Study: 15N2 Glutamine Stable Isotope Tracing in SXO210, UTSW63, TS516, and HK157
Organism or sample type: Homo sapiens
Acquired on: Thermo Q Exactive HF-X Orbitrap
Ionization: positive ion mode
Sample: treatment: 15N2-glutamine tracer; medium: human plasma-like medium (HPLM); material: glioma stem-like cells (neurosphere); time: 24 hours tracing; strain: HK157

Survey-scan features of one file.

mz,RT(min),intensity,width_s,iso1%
114.091,15.13,6.7e4,12,-
221.144,15.13,3.8e4,9,-
359.063,15.23,3.3e4,16,-
111.080,15.25,2.7e4,14,-
295.113,15.27,3.5e4,15,-
228.021,15.27,2.4e4,9,-
145.007,15.29,2.2e5,10,-
221.023,15.31,9.1e4,15,-
295.009,15.31,2.9e4,14,-
266.999,15.33,6.4e4,13,-
208.036,15.33,5.1e4,10,-
100.075,15.33,2.4e4,12,-
221.078,15.35,9.0e4,12,-
358.066,15.35,7.9e4,22,-
216.011,15.35,2.2e4,10,-
237.115,15.37,1.9e5,25,-
329.159,15.37,9.2e4,22,-
93.070,15.37,6.2e4,21,-
145.122,15.37,5.3e4,19,-
297.106,15.37,3.2e4,10,-
221.065,15.37,2.8e4,14,-
313.113,15.40,3.6e5,37,19
241.091,15.40,2.2e5,48,-
205.028,15.40,2.2e5,17,-
73.065,15.40,2.1e5,18,-
73.047,15.40,1.7e5,10,-
298.099,15.40,1.0e5,10,-
330.157,15.40,9.7e4,23,-
118.068,15.40,8.5e4,12,-
132.084,15.40,7.8e4,25,-
145.019,15.40,7.3e4,13,-
180.086,15.40,7.0e4,14,-
144.065,15.40,6.9e4,12,-
300.061,15.40,6.3e4,15,-
343.015,15.40,5.8e4,10,-
206.102,15.40,4.9e4,12,-
373.115,15.40,4.3e4,12,-
148.060,15.40,4.3e4,9,-
406.173,15.40,3.9e4,16,-
241.098,15.40,3.8e4,17,-
123.080,15.40,3.7e4,9,-
172.152,15.40,3.6e4,9,-
180.974,15.40,2.8e4,16,-
100.311,15.40,2.5e4,9,-
73.775,15.40,2.3e4,12,-
226.042,15.42,3.1e5,15,-
282.050,15.42,2.1e5,16,-
208.032,15.42,2.0e5,18,-
388.127,15.42,1.5e5,16,30
121.101,15.42,1.4e5,22,-
240.098,15.42,1.1e5,21,-
153.127,15.42,1.0e5,23,-
79.054,15.42,9.0e4,22,-
224.824,15.42,8.8e4,6,-
375.094,15.42,8.7e4,13,-
150.044,15.42,8.6e4,15,-
210.991,15.42,7.5e4,8,-
166.107,15.42,7.3e4,6,-
222.985,15.42,6.9e4,13,-
184.073,15.42,6.9e4,14,-
285.009,15.42,6.7e4,22,-
187.029,15.42,6.2e4,21,-
112.050,15.42,6.0e4,8,-
249.062,15.42,5.7e4,13,-
85.065,15.42,4.7e4,5,-
161.096,15.42,4.6e4,13,-
300.859,15.42,4.4e4,13,-
298.081,15.42,4.0e4,7,-
127.039,15.42,3.9e4,12,-
147.076,15.42,3.5e4,12,-
73.775,15.42,3.5e4,10,-
268.978,15.42,3.2e4,16,-
188.092,15.44,3.5e5,14,-
297.082,15.44,2.1e5,20,-
120.023,15.44,1.8e5,12,-
312.133,15.44,1.8e5,28,-
283.047,15.44,1.8e5,10,-
136.062,15.44,1.5e5,10,-
209.029,15.44,1.2e5,14,-
90.073,15.44,1.0e5,24,-
214.090,15.44,9.2e4,9,-
83.049,15.44,9.0e4,15,-
198.985,15.44,8.2e4,9,-
94.929,15.44,8.1e4,3,-
109.101,15.44,7.9e4,20,-
150.112,15.44,7.5e4,10,-
210.133,15.44,6.9e4,10,-
115.036,15.44,6.5e4,7,-
350.016,15.44,5.3e4,9,-
256.933,15.44,4.7e4,9,-
77.071,15.44,3.9e4,13,-
163.037,15.44,3.7e4,14,-
348.070,15.44,3.0e4,8,-
128.070,15.44,3.0e4,14,-
77.561,15.44,2.6e4,13,-
130.050,15.46,2.7e5,12,-
198.097,15.46,2.6e5,12,-
95.085,15.46,2.5e5,20,13
84.044,15.46,2.1e5,15,-
204.056,15.46,1.6e5,10,-
